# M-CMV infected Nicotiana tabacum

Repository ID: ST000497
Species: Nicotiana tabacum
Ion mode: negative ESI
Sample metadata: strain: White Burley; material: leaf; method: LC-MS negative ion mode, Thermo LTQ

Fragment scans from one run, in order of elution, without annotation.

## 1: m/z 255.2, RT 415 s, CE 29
strong (>30%): 255.1
medium (5-30%): 209.2 210.8 223.7 226.2 231.9 234.0 235.7 237.3 241.2 242.0 245.0
weak (<5%): 161.0 166.0 195.2 232.9 238.0 238.9

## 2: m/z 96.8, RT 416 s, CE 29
strong (>30%): 96.7
weak (<5%): 52.7

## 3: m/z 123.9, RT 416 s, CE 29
strong (>30%): 61.7 79.8 123.9
medium (5-30%): 79.2 104.9 105.8
weak (<5%): 59.9 92.7 103.8

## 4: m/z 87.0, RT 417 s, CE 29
strong (>30%): 86.8
medium (5-30%): 85.9

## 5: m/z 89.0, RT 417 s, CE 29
strong (>30%): 88.9
medium (5-30%): 87.8

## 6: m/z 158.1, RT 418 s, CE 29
strong (>30%): 158.0
weak (<5%): 96.9 111.9 112.9 113.9 129.0 138.9 140.9

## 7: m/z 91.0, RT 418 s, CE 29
strong (>30%): 90.7
weak (<5%): 58.9 72.9 89.2

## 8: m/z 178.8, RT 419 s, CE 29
strong (>30%): 134.6
medium (5-30%): 160.8
weak (<5%): 142.9 179.1

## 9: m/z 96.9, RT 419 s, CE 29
strong (>30%): 96.9
weak (<5%): 52.7

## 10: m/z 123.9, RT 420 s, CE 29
strong (>30%): 61.7 79.7 123.8
medium (5-30%): 104.9
weak (<5%): 59.8 94.8

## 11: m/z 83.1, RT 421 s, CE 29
strong (>30%): 82.9
weak (<5%): 82.0

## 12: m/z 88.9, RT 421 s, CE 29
strong (>30%): 88.7
medium (5-30%): 87.7

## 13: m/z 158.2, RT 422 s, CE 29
strong (>30%): 158.1
weak (<5%): 111.1 112.0 112.9 114.8 127.1 129.0 138.7 139.8

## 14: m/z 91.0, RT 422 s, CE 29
strong (>30%): 90.8
weak (<5%): 58.9 71.9

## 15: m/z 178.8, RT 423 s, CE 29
strong (>30%): 134.8
medium (5-30%): 134.0 160.9
weak (<5%): 88.9 112.9 116.8 118.7 142.8 149.9 179.1

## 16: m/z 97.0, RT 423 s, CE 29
strong (>30%): 96.7
weak (<5%): 52.7 66.9

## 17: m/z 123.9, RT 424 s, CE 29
strong (>30%): 61.7 79.7
medium (5-30%): 79.1 104.8 123.8
weak (<5%): 92.9

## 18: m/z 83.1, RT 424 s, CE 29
strong (>30%): 82.7

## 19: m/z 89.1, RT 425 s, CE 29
strong (>30%): 88.8
medium (5-30%): 88.0

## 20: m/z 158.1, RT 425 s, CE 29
strong (>30%): 158.1
weak (<5%): 111.9 112.8 114.0 126.9 128.9 139.0 141.0

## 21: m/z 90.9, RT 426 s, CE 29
strong (>30%): 90.7
weak (<5%): 71.9 89.0

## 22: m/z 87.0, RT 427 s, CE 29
strong (>30%): 86.7
medium (5-30%): 85.7

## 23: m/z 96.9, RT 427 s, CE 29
strong (>30%): 96.6
weak (<5%): 52.7

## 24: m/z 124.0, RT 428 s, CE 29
strong (>30%): 61.7 79.6 123.9
medium (5-30%): 104.9
weak (<5%): 92.1 104.0

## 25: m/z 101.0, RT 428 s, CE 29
strong (>30%): 100.8
weak (<5%): 72.9 81.9 82.7

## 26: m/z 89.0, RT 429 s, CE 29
strong (>30%): 88.7
medium (5-30%): 87.7

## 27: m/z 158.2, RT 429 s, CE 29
strong (>30%): 158.1
weak (<5%): 111.8 113.0 116.0 139.0 139.9

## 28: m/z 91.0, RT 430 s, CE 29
strong (>30%): 90.7
weak (<5%): 58.9 59.9

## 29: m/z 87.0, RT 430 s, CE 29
strong (>30%): 86.8
weak (<5%): 69.0

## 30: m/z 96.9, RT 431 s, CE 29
strong (>30%): 96.7
weak (<5%): 52.7

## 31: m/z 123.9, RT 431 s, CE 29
strong (>30%): 61.7 79.6 124.0
medium (5-30%): 104.9
weak (<5%): 105.8

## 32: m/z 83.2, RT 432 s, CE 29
strong (>30%): 82.9

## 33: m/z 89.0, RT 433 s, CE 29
strong (>30%): 88.7
medium (5-30%): 87.8

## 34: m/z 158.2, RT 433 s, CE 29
strong (>30%): 158.1
weak (<5%): 111.8 112.8 138.9

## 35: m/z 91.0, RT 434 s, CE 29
strong (>30%): 90.7
medium (5-30%): 89.7

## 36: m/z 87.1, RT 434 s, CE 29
strong (>30%): 86.7
medium (5-30%): 85.9

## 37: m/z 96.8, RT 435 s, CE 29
strong (>30%): 96.8
weak (<5%): 52.7

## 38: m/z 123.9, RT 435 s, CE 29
strong (>30%): 61.7 79.6 123.8
medium (5-30%): 104.9
weak (<5%): 59.8 77.3 104.0 105.8

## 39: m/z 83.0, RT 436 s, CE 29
strong (>30%): 82.8
weak (<5%): 81.9

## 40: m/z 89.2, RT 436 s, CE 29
strong (>30%): 58.9

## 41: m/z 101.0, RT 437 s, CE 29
strong (>30%): 100.8
weak (<5%): 72.7 82.9

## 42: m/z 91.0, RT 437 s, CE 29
strong (>30%): 90.8
weak (<5%): 59.9 71.9 88.9

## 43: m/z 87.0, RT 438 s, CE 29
strong (>30%): 86.7
medium (5-30%): 86.0

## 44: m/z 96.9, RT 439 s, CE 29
strong (>30%): 96.9
weak (<5%): 52.8

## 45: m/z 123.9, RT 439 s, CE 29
strong (>30%): 61.7 79.7 123.9
medium (5-30%): 78.6 104.9
weak (<5%): 92.7 94.8 103.9

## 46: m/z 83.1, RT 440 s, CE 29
strong (>30%): 82.7
weak (<5%): 81.7

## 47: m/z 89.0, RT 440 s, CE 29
strong (>30%): 88.8
medium (5-30%): 87.8

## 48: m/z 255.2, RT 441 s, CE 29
strong (>30%): 255.0
medium (5-30%): 237.1 238.0 242.8
weak (<5%): 88.8 142.7 169.1 183.1 191.7 194.9 211.0 212.1 216.7 227.4 230.7 234.6 245.0

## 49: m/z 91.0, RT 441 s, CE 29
strong (>30%): 90.9
weak (<5%): 88.9

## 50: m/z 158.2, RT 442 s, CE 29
strong (>30%): 158.1
weak (<5%): 96.9 111.9 112.9 113.8 114.9 125.9 126.9 138.9 139.8

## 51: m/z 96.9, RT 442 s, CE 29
strong (>30%): 96.9
weak (<5%): 52.6

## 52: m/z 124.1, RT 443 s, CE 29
strong (>30%): 61.8 79.7
medium (5-30%): 79.1 123.7
weak (<5%): 91.8 105.8

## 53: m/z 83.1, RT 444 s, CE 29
strong (>30%): 82.7

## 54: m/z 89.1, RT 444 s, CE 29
strong (>30%): 88.8
weak (<5%): 59.1

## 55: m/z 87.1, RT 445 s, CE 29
strong (>30%): 86.7

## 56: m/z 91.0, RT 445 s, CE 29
strong (>30%): 90.7
weak (<5%): 59.9 60.9

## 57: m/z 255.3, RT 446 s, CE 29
strong (>30%): 255.2
medium (5-30%): 191.0 197.0 230.8 232.1 234.2 237.1 241.7 244.9
weak (<5%): 138.9 142.2 162.1 194.9 211.1 213.1 236.4 238.5 239.3

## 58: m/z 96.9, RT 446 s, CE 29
strong (>30%): 96.7
weak (<5%): 52.6

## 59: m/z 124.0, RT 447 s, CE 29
strong (>30%): 61.8 79.5 123.8
weak (<5%): 91.9 104.0 104.9

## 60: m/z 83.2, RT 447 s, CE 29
strong (>30%): 82.7

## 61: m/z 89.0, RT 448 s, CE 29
strong (>30%): 88.7
medium (5-30%): 87.8

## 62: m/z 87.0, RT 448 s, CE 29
strong (>30%): 86.8
medium (5-30%): 85.8

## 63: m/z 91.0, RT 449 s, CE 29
strong (>30%): 90.6
weak (<5%): 71.9 88.9

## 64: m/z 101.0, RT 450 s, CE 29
strong (>30%): 100.8
weak (<5%): 56.0 81.7

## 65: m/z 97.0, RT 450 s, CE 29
strong (>30%): 96.8
weak (<5%): 52.7
